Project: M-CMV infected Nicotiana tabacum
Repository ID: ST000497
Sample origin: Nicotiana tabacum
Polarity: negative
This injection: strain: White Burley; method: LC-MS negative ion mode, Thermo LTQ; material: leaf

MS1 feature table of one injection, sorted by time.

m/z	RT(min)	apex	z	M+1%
647.8	5.40	5.5e3	-	-
277.3	5.40	1.5e5	1	21
112.0	5.40	4.3e4	-	-
669.6	5.41	4.1e4	1	42
635.1	5.41	2.1e4	1	32
295.4	5.41	1.2e4	-	-
334.5	5.41	1.0e4	-	-
325.4	5.42	2.5e5	1	22
386.9	5.42	4.8e4	1	19
595.5	5.42	1.1e4	-	-
293.3	5.42	1.9e4	1	16
221.3	5.42	1.0e4	1	18
683.6	5.43	9.8e3	1	41
681.7	5.43	8.4e3	1	71
663.2	5.43	7.1e3	-	-
301.3	5.44	2.2e4	1	24
923.0	5.44	2.1e4	-	-
910.5	5.44	9.7e3	-	-
244.3	5.44	7.3e3	1	16
673.3	5.44	5.7e3	-	-
774.8	5.44	5.1e3	-	-
695.6	5.45	1.2e4	1	56
321.4	5.45	1.0e4	-	-
831.7	5.46	5.9e4	1	51
271.4	5.46	5.1e4	1	18
485.3	5.46	2.5e4	1	31
433.4	5.46	1.8e4	1	22
270.5	5.46	1.8e4	-	-
269.4	5.46	1.7e4	-	-
653.5	5.46	1.2e4	1	47
507.4	5.46	2.0e4	1	33
297.4	5.46	1.1e4	-	-
775.4	5.46	1.0e4	1	61
935.4	5.47	3.0e5	1	48
481.4	5.47	9.6e4	1	32
241.3	5.47	4.2e4	-	-
242.4	5.47	1.6e4	1	25
555.5	5.47	1.1e4	-	-
709.6	5.47	1.1e4	1	62
753.4	5.47	1.1e4	-	-
